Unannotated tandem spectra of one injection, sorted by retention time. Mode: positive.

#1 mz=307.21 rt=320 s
weak (<10%) at m/z 276.192,178.076,243.961,264.208,231.211,292.199,257.187,219.167,293.358,234.205,183.164.
medium (10-50%) at m/z 247.176,279.316,261.238,290.253,263.118,233.221,262.225,243.056,248.138.
strong (>50%) at m/z 275.177,289.166.

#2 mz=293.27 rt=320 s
weak (<10%) at m/z 251.120,205.202,248.282,219.227,234.251,243.066,278.234,217.158,231.203,235.186,201.248,263.284,191.138,163.202.
medium (10-50%) at m/z 276.208,233.195,262.202,265.025,249.270,247.282.
strong (>50%) at m/z 261.154,275.128.

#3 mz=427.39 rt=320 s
weak (<10%) at m/z 410.248,399.166,381.184,363.319,377.234,339.243,396.295,397.278,351.254,297.255,323.257,335.319,411.468,337.320,325.193.
medium (10-50%) at m/z 367.290,353.267,383.326,391.287,365.257.
strong (>50%) at m/z 395.234,409.209.

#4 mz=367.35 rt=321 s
weak (<10%) at m/z 279.205,358.912,321.233,331.281,263.224,265.287,291.199,317.272,322.324,309.343,352.132,305.319,339.268,336.155,281.228.
medium (10-50%) at m/z 307.323,233.210,293.152,323.278,350.309.
strong (>50%) at m/z 335.208,349.303.

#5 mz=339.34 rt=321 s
weak (<10%) at m/z 283.090,296.160,261.190,263.163,309.239,223.168.
medium (10-50%) at m/z 279.141,311.257,295.310,297.131,324.294,293.243,251.257,303.089,322.369,308.196,265.232,233.198,289.096,215.068.
strong (>50%) at m/z 307.220,321.137.

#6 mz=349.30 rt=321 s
weak (<10%) at m/z 221.135,261.284,303.363,307.292,332.212,247.225,273.160,287.233,271.155,299.217,313.259,219.228,285.316,319.320,281.274.
medium (10-50%) at m/z 305.249,289.278,275.287,215.264,321.213.
strong (>50%) at m/z 317.243,331.304.

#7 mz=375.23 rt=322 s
weak (<10%) at m/z 329.273,333.189,287.208,345.296,316.255,302.284,303.379,344.230,325.369,283.250,317.178.
medium (10-50%) at m/z 315.263,331.238,347.372,339.136,301.295,319.173,313.210,311.284,358.204.
strong (>50%) at m/z 357.252,343.287.

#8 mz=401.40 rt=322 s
weak (<10%) at m/z 327.314,339.148,242.290,373.375,351.233,355.290,313.284,371.291,363.313,343.325,370.357,337.281,325.214,359.187,391.978,329.349,271.267.
medium (10-50%) at m/z 357.262,341.221,365.255.
strong (>50%) at m/z 369.274,383.262.

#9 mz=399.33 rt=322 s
weak (<10%) at m/z 353.131,382.189,311.352,337.286,368.242,371.233,295.270,299.292,213.216,383.172,335.242,369.262,340.143,321.331,319.262.
medium (10-50%) at m/z 339.196,363.301,355.294,325.298,349.279.
strong (>50%) at m/z 367.184,381.193.

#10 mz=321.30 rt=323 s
weak (<10%) at m/z 249.303,213.217,260.267,243.253.
medium (10-50%) at m/z 293.228,261.255,277.239,275.234,271.298,229.212,304.133,290.287,233.284,219.151,247.193,285.002,235.122,257.238,279.323,306.340.
strong (>50%) at m/z 289.246,303.281.

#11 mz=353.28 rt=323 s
weak (<10%) at m/z 303.146,307.372,297.173,323.401,219.158,344.246,209.157,271.254,223.102,245.098,267.299,239.275,269.268.
medium (10-50%) at m/z 293.151,279.110,325.200,265.138,336.317,251.230,309.297.
strong (>50%) at m/z 321.279,335.245.

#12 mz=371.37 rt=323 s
weak (<10%) at m/z 340.337,312.283,341.395,343.356,279.256,329.286,237.196,285.165,225.287,293.232,271.065,298.978,326.352.
medium (10-50%) at m/z 311.233,327.251,335.395,297.297,325.249,354.286,307.217.
strong (>50%) at m/z 339.265,353.284.

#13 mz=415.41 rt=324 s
weak (<10%) at m/z 356.383,387.269,365.280,372.272,327.242,342.267,353.270,369.341,385.318,351.237,380.311,399.381,281.262,339.216.
medium (10-50%) at m/z 398.298,371.298,384.255,355.249,379.145,341.222.
strong (>50%) at m/z 383.204,397.249.

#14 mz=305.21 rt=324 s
weak (<10%) at m/z 274.278,275.124,201.037,217.070,186.134,204.190.
medium (10-50%) at m/z 277.160,288.304,231.161,263.234,259.213,261.217,255.277,247.227,289.841,203.188,227.232,262.242,246.301.
strong (>50%) at m/z 287.304,273.172,245.226.

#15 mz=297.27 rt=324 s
weak (<10%) at m/z 224.208,261.255,239.144,209.160,254.307,235.164,247.156,233.026,197.175,288.345,193.137.
medium (10-50%) at m/z 237.170,280.245,251.167,223.124,269.204,238.133,255.204,266.210,253.211.
strong (>50%) at m/z 265.112,279.180.

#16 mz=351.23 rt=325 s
weak (<10%) at m/z 289.262,301.132,335.796,247.026,287.279,249.228,223.155,273.298,275.296,235.186,320.215,265.235.
medium (10-50%) at m/z 291.178,323.273,305.277,277.298,334.370,263.295,306.751,315.215.
strong (>50%) at m/z 319.163,333.236.

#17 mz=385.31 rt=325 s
weak (<10%) at m/z 343.342,355.290,284.123,329.398,279.161,283.213,369.096,335.187,281.350,299.248,342.225,282.278.
medium (10-50%) at m/z 325.227,341.269,311.202,368.302,357.364,297.281,349.319,339.353.
strong (>50%) at m/z 353.250,367.273.

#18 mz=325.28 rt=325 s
weak (<10%) at m/z 219.218,201.051,269.195,280.307,261.099,290.214,193.206,294.316,216.793.
medium (10-50%) at m/z 297.223,308.298,237.186,309.121,281.219,288.800,266.070,251.278,279.188,283.290.
strong (>50%) at m/z 293.190,307.247,265.099.

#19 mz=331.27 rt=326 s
weak (<10%) at m/z 239.211,301.225,258.292,296.156,314.232,231.197,199.079,288.171,259.233.
medium (10-50%) at m/z 271.065,287.279,285.200,273.280,289.170,304.216,295.268,302.157,225.000,188.160.
strong (>50%) at m/z 299.160,313.170,303.280.

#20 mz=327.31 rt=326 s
weak (<10%) at m/z 254.236.
medium (10-50%) at m/z 283.109,281.266,277.129,296.066,284.909,255.318,263.171,268.151,310.276,312.706,297.210,235.184,305.358,212.267,282.225,320.732.
strong (>50%) at m/z 295.205,309.324,267.106,299.222,253.230.

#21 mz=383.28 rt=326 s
weak (<10%) at m/z 307.126,305.227,281.160,279.309,366.368,353.355,293.105,255.195,267.252,341.359,291.198,265.290,235.154.
medium (10-50%) at m/z 323.211,309.291,339.275,295.276,337.319,347.349,355.261.
strong (>50%) at m/z 351.183,365.298.

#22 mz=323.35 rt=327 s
weak (<10%) at m/z 235.142,280.133,247.158,287.153,223.221,237.261,308.860,209.135,147.164,307.793,204.967.
medium (10-50%) at m/z 295.225,279.215,281.222,249.257,264.133,306.242,273.164,292.307.
strong (>50%) at m/z 291.278,305.318,263.173.

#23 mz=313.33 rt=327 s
weak (<10%) at m/z 243.244,226.115,268.136,237.106,211.204,298.326.
medium (10-50%) at m/z 253.152,285.116,254.302,282.173,269.284,296.316,277.113,239.298,271.168,267.333,225.228,257.030,209.163,213.221.
strong (>50%) at m/z 281.204,295.229.

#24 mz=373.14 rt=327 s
weak (<10%) at m/z 314.167,297.310,323.320,328.337,227.265,343.300,322.390,342.366,298.325,356.186,285.291,287.330.
medium (10-50%) at m/z 313.187,242.169,345.209,340.313,329.275,327.353,299.280.
strong (>50%) at m/z 355.352,259.238,341.236.

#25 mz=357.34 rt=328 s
weak (<10%) at m/z 314.358,307.200,284.266,241.243,270.212,280.340,330.245,301.141,327.390,253.028,286.916,285.291.
medium (10-50%) at m/z 340.222,297.272,326.263,313.264,329.208,283.290,298.328,311.250.
strong (>50%) at m/z 325.236,339.257.

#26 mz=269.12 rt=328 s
weak (<10%) at m/z 260.146,243.995,240.302,233.199,169.030,199.132,253.070,158.819,127.026,242.240.
medium (10-50%) at m/z 209.191,195.155,227.249,225.138,223.035,211.226,213.196,197.168,181.143.
strong (>50%) at m/z 237.135,251.145,241.191.

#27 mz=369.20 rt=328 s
weak (<10%) at m/z 291.229,352.254,267.298,277.074,339.195,319.105,211.128,223.073,331.086,253.144,354.306,239.225,307.287,324.315.
medium (10-50%) at m/z 295.291,323.338,281.260,333.291,341.340.
strong (>50%) at m/z 337.189,351.249,309.311.

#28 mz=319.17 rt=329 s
weak (<10%) at m/z 243.225,217.186,236.980,276.101,263.086,269.102,225.248,159.191.
medium (10-50%) at m/z 277.173,275.217,273.337,261.256,245.219,231.149,255.187,241.239,305.693,302.308.
strong (>50%) at m/z 287.247,291.262,301.315,259.292.

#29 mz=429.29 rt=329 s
weak (<10%) at m/z 341.195,365.257,351.092,367.417,413.247,275.217,371.320,386.370,399.272,309.366.
medium (10-50%) at m/z 369.064,385.258,412.268,398.169,393.296,379.263,401.150,355.264,370.297,383.247.
strong (>50%) at m/z 397.236,411.202.

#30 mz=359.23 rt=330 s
weak (<10%) at m/z 303.229,323.262,314.344,271.122,342.174,309.295,329.658,241.229.
medium (10-50%) at m/z 299.261,331.296,315.369,317.309,281.050,267.257,313.103,285.083,332.213,328.205,316.252,213.169.
strong (>50%) at m/z 327.303,341.209.

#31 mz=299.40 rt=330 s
weak (<10%) at m/z 241.095,255.212,257.177,240.085,211.153,256.135,235.258,226.140,264.186,272.197,249.279,197.244,227.219.
medium (10-50%) at m/z 239.039,282.266,271.248,225.021,263.049,268.204,253.180.
strong (>50%) at m/z 267.122,281.190.

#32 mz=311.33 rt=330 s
weak (<10%) at m/z 238.075,302.334,255.212,303.370,256.241.
medium (10-50%) at m/z 294.123,251.211,280.307,252.309,223.144,275.191,237.231,269.130,276.130,284.230,239.253,267.203,234.793,247.105.
strong (>50%) at m/z 279.168,293.265,283.175.

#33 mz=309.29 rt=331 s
weak (<10%) at m/z 273.192,236.224,237.218,233.157,259.052,245.128,266.267,193.117,221.140,267.214,282.268,209.105,293.234.
medium (10-50%) at m/z 249.098,278.140,235.139,281.275,263.254,265.278,292.222.
strong (>50%) at m/z 291.147,277.112.

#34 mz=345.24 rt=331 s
weak (<10%) at m/z 253.289,260.109,259.179,277.170,286.220.
medium (10-50%) at m/z 285.213,314.238,301.359,299.353,271.272,295.312,303.237,328.342,302.233,309.298,281.209,243.138,267.188,318.282.
strong (>50%) at m/z 313.221,317.171,327.303.

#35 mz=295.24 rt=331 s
weak (<10%) at m/z 207.229,264.010,231.218,245.165,285.871,259.166,253.086,203.080,265.174,250.125,239.233,233.222,193.136.
medium (10-50%) at m/z 235.072,267.217,237.228,221.249,249.149,278.191,251.233.
strong (>50%) at m/z 263.092,277.174.

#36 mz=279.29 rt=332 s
weak (<10%) at m/z 248.139,229.175,205.244,191.054,237.294,223.254,177.224,221.202,217.141,236.152,264.124,147.104,167.067.
medium (10-50%) at m/z 219.189,235.147,251.175,262.237,233.190,264.978.
strong (>50%) at m/z 247.064,261.132.

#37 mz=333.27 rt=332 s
weak (<10%) at m/z 244.097,257.176,229.974,265.173.
medium (10-50%) at m/z 289.240,245.261,274.287,258.977,303.326,271.316,269.152,241.232,319.208,297.337,219.221,283.312,231.203,263.294.
strong (>50%) at m/z 301.170,315.243,305.183,273.207.

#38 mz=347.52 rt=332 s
weak (<10%) at m/z 241.150,261.297,274.145,254.173,291.270,245.143,317.212,311.362,259.238.
medium (10-50%) at m/z 287.215,330.272,319.227,303.215,316.324,288.256,273.182,297.258,305.334,304.354,283.164.
strong (>50%) at m/z 329.207,315.194.

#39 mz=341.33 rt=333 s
weak (<10%) at m/z 314.306,282.267,285.284,239.166,254.090,265.881,251.244,249.227.
medium (10-50%) at m/z 313.249,325.137,267.183,297.274,326.093,299.301,291.210,324.178,277.158,283.291,280.306.
strong (>50%) at m/z 309.310,323.181,281.257.

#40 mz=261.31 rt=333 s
weak (<10%) at m/z 230.185,202.181,246.013,173.123,218.205,216.211,189.189,205.085,174.029,231.146,161.127,203.163,175.136.
medium (10-50%) at m/z 233.139,201.101,244.178,215.188,217.215,187.121,219.140.
strong (>50%) at m/z 229.110,243.166.

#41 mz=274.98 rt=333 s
weak (<10%) at m/z 246.295,233.216,217.258,260.270,244.234,219.179,187.225,216.113,225.104.
medium (10-50%) at m/z 215.255,256.239,247.194,242.290,231.192,229.135,214.178,258.216,239.288,201.171,259.262.
strong (>50%) at m/z 243.205,257.167.

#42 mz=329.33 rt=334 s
weak (<10%) at m/z 274.215.
medium (10-50%) at m/z 312.307,255.179,298.210,287.187,283.257,270.066,286.265,241.244,213.211,230.884,285.242,299.238,251.183,217.163,284.249,245.295,288.243.
strong (>50%) at m/z 297.237,311.287,269.201,301.181.

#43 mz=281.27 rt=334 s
weak (<10%) at m/z 207.198,235.198,265.194,245.160,193.236,147.086,250.137,203.181,222.195,251.243,225.221,266.200,208.251,223.182,254.210.
medium (10-50%) at m/z 221.206,264.196,253.273,237.142,231.228.
strong (>50%) at m/z 249.130,263.151.

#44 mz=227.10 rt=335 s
weak (<10%) at m/z 191.060,183.130,168.056,84.061,197.936,185.995,159.199,153.917,153.184,129.174,177.199,119.135.
medium (10-50%) at m/z 209.254,195.188,185.215,181.185,171.132,212.107,114.057,96.095,166.961.
strong (>50%) at m/z 199.132.

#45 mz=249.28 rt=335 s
weak (<10%) at m/z 190.097,218.122,191.109,176.076,234.207,163.119,233.255,161.117,219.148,173.098,199.181,179.093.
medium (10-50%) at m/z 189.167,221.120,232.172,203.245,207.221,175.143,205.124,193.215.
strong (>50%) at m/z 231.133,217.135.

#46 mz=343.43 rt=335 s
weak (<10%) at m/z 269.293,300.233,241.203,281.225,240.229,253.121,247.200,260.185.
medium (10-50%) at m/z 283.222,315.162,299.218,301.282,312.231,326.346,327.102,297.223,307.254,255.229,293.271,316.220.
strong (>50%) at m/z 311.122,325.198.

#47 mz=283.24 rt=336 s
weak (<10%) at m/z 241.288,252.112,195.187,239.217,268.110,227.205,267.182,183.075,233.104,237.991,256.199,225.117,221.165,169.096.
medium (10-50%) at m/z 255.234,223.192,209.070,237.110,266.155,224.171.
strong (>50%) at m/z 251.098,265.237.

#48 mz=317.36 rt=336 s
weak (<10%) at m/z 260.271.
medium (10-50%) at m/z 286.152,300.230,275.245,274.276,258.213,273.298,271.220,272.267,243.295,287.079,290.325,253.099,287.860,282.338,261.261,240.297,259.100.
strong (>50%) at m/z 285.156,299.253,257.108,289.145.

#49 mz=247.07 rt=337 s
weak (<10%) at m/z 159.120,185.098,204.107,232.138,175.172,191.195,188.140,163.183,177.212,189.138,174.212,186.176.
medium (10-50%) at m/z 187.106,203.083,205.218,201.136,173.216,230.281,217.253.
strong (>50%) at m/z 229.140,215.195,219.182.

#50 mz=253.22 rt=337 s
weak (<10%) at m/z 236.289,217.276,209.202,195.042,238.115,189.192,210.267,177.191,169.091,107.104,185.161,181.157,139.067.
medium (10-50%) at m/z 225.017,193.098,207.199,161.164,211.202,178.998,197.205.
strong (>50%) at m/z 221.123,235.251.

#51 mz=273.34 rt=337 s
weak (<10%) at m/z 256.977,237.179,228.271,246.209,232.269,259.234,203.183.
medium (10-50%) at m/z 256.202,245.270,213.161,242.155,231.225,214.256,230.141,239.080,229.178,217.102,227.256,215.253,258.294.
strong (>50%) at m/z 241.178,255.161.

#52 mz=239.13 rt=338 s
weak (<10%) at m/z 165.139,222.114,195.152,229.923,163.120,224.254,189.101,151.169,181.170,209.051,153.085,203.249,183.089,169.194,190.955.
medium (10-50%) at m/z 179.172,211.167,197.232,193.150.
strong (>50%) at m/z 207.096,221.101.

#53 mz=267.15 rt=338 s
weak (<10%) at m/z 193.097,195.111,251.134,237.237,231.136,250.262,205.171,224.195,217.275,258.269,179.130,165.143,153.128.
medium (10-50%) at m/z 239.195,207.041,221.125,223.169,225.257,252.199,203.119.
strong (>50%) at m/z 249.208,235.140.

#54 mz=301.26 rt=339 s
weak (<10%) at m/z 199.117,217.174,291.939,216.182.
medium (10-50%) at m/z 255.253,284.196,259.194,227.269,257.246,286.178,270.231,265.244,242.077,256.251,245.168,258.208,243.141,229.212.
strong (>50%) at m/z 269.170,283.227,273.054,241.164.

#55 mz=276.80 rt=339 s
weak (<10%) at m/z 219.205,263.114,235.115,218.169,234.152.
medium (10-50%) at m/z 248.146,217.152,216.163,249.201,231.218,203.137,230.192,262.290,233.168,189.215,204.212,232.185,202.064.
strong (>50%) at m/z 245.144,244.179,258.189,259.226.

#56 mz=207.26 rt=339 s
weak (<10%) at m/z 109.063,127.067,137.136,177.118,123.100,148.132,144.984,191.205,176.188.
medium (10-50%) at m/z 192.080,163.160,161.117,151.127,133.174,193.036,190.218,149.128.
strong (>50%) at m/z 179.139,175.025,189.214,147.050,164.936.

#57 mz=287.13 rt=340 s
weak (<10%) at m/z 272.263,242.218,244.178,237.125,222.895,185.225,214.098,209.099,226.186,160.127.
medium (10-50%) at m/z 259.234,243.220,245.233,241.179,251.123,199.174,213.195,270.109,231.159.
strong (>50%) at m/z 255.147,269.141,227.152.

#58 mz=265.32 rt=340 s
weak (<10%) at m/z 207.117,191.091,206.173,223.186,209.187,201.257,177.118,222.275,235.195,181.231,215.144,249.143,192.239,220.154.
medium (10-50%) at m/z 248.201,205.116,237.176,219.247,221.208,234.173.
strong (>50%) at m/z 247.131,233.115.

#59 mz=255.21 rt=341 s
weak (<10%) at m/z 199.014,205.237,209.194,211.267,238.115,219.199,225.259,181.128,240.231,196.216,185.172,197.172,191.208,177.133,187.217,226.210,212.240.
medium (10-50%) at m/z 195.047,227.138,213.137.
strong (>50%) at m/z 223.070,237.209.

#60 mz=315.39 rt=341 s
weak (<10%) at m/z 265.173,231.206.
medium (10-50%) at m/z 271.182,241.261,256.213,273.187,269.289,272.209,300.371,242.251,270.305,288.224,280.289,243.159,211.116,227.163.
strong (>50%) at m/z 283.207,297.256,255.253,284.181,287.280,298.209.

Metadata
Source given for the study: uncultured eukaryote
Acquired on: LTQ XL
Preparation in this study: Seawater dissolved organic matter extracted on PPL resin, eluted with methanol; LTQ XL mass spectrometry.
Sample: method: LTQ XL; extract: PPL resin solid-phase extraction, methanol eluate; material: marine dissolved organic matter from seawater; setting: pier seawater
Title: SIO Pierwater Marine DOM extract by PPL Resin
Tags: Marine DOM
